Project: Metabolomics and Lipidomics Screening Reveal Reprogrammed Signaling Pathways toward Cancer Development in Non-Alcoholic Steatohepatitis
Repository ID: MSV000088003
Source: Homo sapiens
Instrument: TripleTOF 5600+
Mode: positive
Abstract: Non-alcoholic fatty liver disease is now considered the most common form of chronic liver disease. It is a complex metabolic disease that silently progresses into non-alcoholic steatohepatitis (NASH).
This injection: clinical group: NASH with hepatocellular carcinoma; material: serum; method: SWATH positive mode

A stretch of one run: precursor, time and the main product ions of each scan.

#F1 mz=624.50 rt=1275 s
strong (>30%): 184.0739 601.3876 603.4134 605.4304 610.1833 611.3461 613.3378 613.4334 614.4823 619.4805

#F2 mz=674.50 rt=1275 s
strong (>30%): 184.0734
medium (5-30%): 651.4504 653.4374 654.4434 657.4379 661.4023 663.4303 664.4090 665.4215 670.4655

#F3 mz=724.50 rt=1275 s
strong (>30%): 184.0720 701.5560 702.5599
medium (5-30%): 185.0757 680.4366 703.5626 704.5694
weak (<5%): 711.4719 713.4913 719.5419

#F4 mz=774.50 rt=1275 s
strong (>30%): 184.0718 756.5497 758.5670 759.5748 760.5756
medium (5-30%): 185.0757 757.5496 767.4857 770.5178 772.5604

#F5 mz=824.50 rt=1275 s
strong (>30%): 184.0733 804.5528 806.5707 807.5724 808.5837 818.5120 820.5241 821.5314
medium (5-30%): 819.5088 822.5278

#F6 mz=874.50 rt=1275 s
strong (>30%): 599.5059 603.5370 852.5157 855.5297 856.5665 859.5302 863.5446 866.5121 867.5351 870.5557

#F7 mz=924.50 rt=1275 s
strong (>30%): 627.5303 901.5450 902.5151 903.5255 905.4956 906.5255 906.6962 909.5930 910.5677 920.4767

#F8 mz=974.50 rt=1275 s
strong (>30%): 513.3527 529.3306 531.3387 820.5295 952.6691 958.6363 963.4770 964.4897 966.6254 972.6749

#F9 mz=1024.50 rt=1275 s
strong (>30%): 529.3257 543.2781 553.3195 557.3779 559.3934 567.2845 575.3740 1001.7075 1004.6312 1015.6203

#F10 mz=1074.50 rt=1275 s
strong (>30%): 591.2719 739.4990 1050.5876 1053.5515 1056.6614 1061.6963 1064.6384 1065.6660 1068.6726 1071.7321

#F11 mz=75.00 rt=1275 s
strong (>30%): 59.0481
medium (5-30%): 53.0020 53.0377 60.0480 61.0291 69.0431 72.0792
weak (<5%): 55.0529 58.0254 70.0624

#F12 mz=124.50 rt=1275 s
strong (>30%): 58.0656 59.0492 65.0380 73.0650 108.0808 118.0866 121.0297 122.0969
medium (5-30%): 72.0818 109.0806
